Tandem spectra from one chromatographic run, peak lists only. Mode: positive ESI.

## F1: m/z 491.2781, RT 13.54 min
- <25%: 489.3340	447.2214	445.2875	443.4504	413.8370	380.7927	379.7733	377.1553	373.2167	365.1354	363.7769	353.1532	345.2306	336.7831	325.7975	321.1358	313.1505	301.1635	259.0761	253.2796	243.0750	233.1105	233.0620	229.0496	211.0868	205.0401	200.2357	189.0022	177.9682	177.8489	166.9799	156.9830	154.0161	115.9578	91.0506
- >25%: 491.2765

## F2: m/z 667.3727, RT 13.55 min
- <25%: 665.3914	663.5571	590.4573	581.2585	579.9270	543.3350	529.4051	472.1674	438.3419	437.1815	399.1023	391.8252	381.2001	368.1231	365.1164	356.1778	353.1532	346.1933	346.0842	345.1789	343.2391	343.2023	340.2040	332.9400	331.1291	309.1286	292.2174	291.9456	283.1754	248.2059	227.0924	214.0864	174.9897	160.9678
- >25%: 667.3743	327.2133

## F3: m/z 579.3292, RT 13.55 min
- <25%: 577.2925	576.5477	576.2327	533.2997	495.1685	462.3283	443.9278	438.1796	429.1683	413.1540	393.2430	373.1783	345.1789	343.2047	328.2202	327.2090	325.1090	322.2303	322.1553	315.2995	302.1405	287.1327	283.0282	280.0133	279.1425	276.1517	268.2095	255.0542	233.0650	222.1384	195.0854	157.0154	156.9880	124.0857	90.9729
- >25%: 579.3263

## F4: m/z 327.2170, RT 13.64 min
- <25%: 325.1974	279.8939	263.8793	262.9003	261.8851	258.8664	256.9144	251.8971	245.8740	244.8763	238.8719	235.8872	234.8942	233.8895	230.8577	220.8575	217.8799	216.8807	215.8795	212.8715	210.8747	202.8584	200.1118	194.8627	192.8642	171.0260	157.9806	149.1218	147.0754	135.9800	126.9606	117.9561	116.9680	115.9612	87.9945
- >25%: 327.2155

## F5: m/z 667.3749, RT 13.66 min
- <25%: 665.4215	653.4824	523.0756	496.2390	485.1521	436.2340	425.3345	399.2012	375.1503	366.1233	365.1313	351.2131	343.1991	341.0988	338.2159	330.2323	329.1243	327.2159	324.1382	317.3673	314.2553	311.2848	305.2682	303.0980	274.1106	259.1128	239.2226	222.1322	221.0079	187.0273	181.9437	163.1032	133.1004	117.9568
- >25%: 667.3712	665.5380

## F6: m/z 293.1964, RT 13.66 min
- <25%: 291.2549	276.0986	274.1732	249.9498	247.9552	230.9576	229.9476	215.7647	187.9609	185.0049	173.8187	161.1291	147.1091	137.9597	133.9686	129.9749	126.9606	119.9485	118.9563	116.9692	111.9622	101.9396	68.0891
- >25%: 211.9361	117.9547	115.9598

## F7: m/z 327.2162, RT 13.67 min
- <25%: 285.2798	263.8831	262.8843	261.8845	258.8841	253.8904	251.9026	245.8640	244.8725	243.8755	240.8647	239.8705	238.8679	235.8834	233.8908	232.8572	231.8540	230.8533	228.8850	222.8575	220.8890	220.8617	217.8732	216.8875	215.8809	212.8645	210.8775	202.8618	192.8619	122.9171	118.9595	116.9874	116.9659	115.9615
- >25%: 327.2171	325.2003

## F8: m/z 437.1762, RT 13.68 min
- <25%: 435.3103	435.2302	434.3722	410.2298	409.8917	393.2901	393.2270	393.1324	371.9427	349.1675	340.1306	331.1667	313.1078	304.1095	302.2060	301.2062	301.1599	280.1130	271.0849	271.0293	232.9132	213.0338	203.0157	200.2244	197.0671	194.0789	189.0020	181.0949	176.9751	173.0074	169.9801	169.0407	139.0030	124.9196	119.0800
- >25%: 437.1754

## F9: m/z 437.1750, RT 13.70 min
- <25%: 435.3032	420.2793	397.1749	395.1493	380.4090	373.1861	371.2495	369.2645	349.1753	331.1654	329.1645	312.9815	304.1514	304.1167	303.1032	302.1234	302.0888	301.0947	282.1796	279.1095	267.1007	267.0455	259.0890	204.9947	203.0301	202.1163	199.0226	187.0385	186.0069	181.0438	172.9971	170.9846	155.0119	118.9608	114.1265
- >25%: 437.1779

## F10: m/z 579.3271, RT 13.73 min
- <25%: 577.4153	577.3771	577.3140	576.5989	576.4080	554.6509	536.3324	495.2470	465.2767	454.8103	454.1916	441.2254	437.1847	428.1508	427.1396	421.1099	376.2209	345.1227	341.1902	338.0838	327.2155	327.1831	315.1611	303.1322	301.2011	301.1393	265.0961	255.0459	249.0202	224.1361	195.1239	155.0634	117.9566	88.1063	87.9739
- >25%: 579.3240

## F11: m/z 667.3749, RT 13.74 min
- <25%: 665.5374	665.4128	641.2932	621.3662	581.2715	579.2462	542.0557	530.3145	513.3196	502.2875	499.1473	475.3290	461.0887	430.1396	421.1262	397.0471	368.2367	365.1174	354.3188	346.1574	343.2044	337.0905	329.2341	311.2929	302.1778	283.2550	261.0950	239.0778	237.1332	185.0371	158.9538	155.1724	132.9810	111.0344	90.9727
- >25%: 667.3756

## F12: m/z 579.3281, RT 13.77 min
- <25%: 577.4772	577.3782	577.3358	564.4775	539.3977	534.3224	532.9448	493.2228	471.2682	451.2731	438.1783	425.3092	402.0969	392.9226	387.2303	371.2023	347.8864	343.2492	343.2124	341.1860	327.2080	325.2013	301.1316	283.2515	269.8062	259.1138	254.0038	249.0577	233.0462	231.0840	207.0282	203.1314	197.9158	185.8816	155.0238
- >25%: 579.3254

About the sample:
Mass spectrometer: maXis
Run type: blank
Dataset: Cave Bacteria Metabolic Profiling
Repository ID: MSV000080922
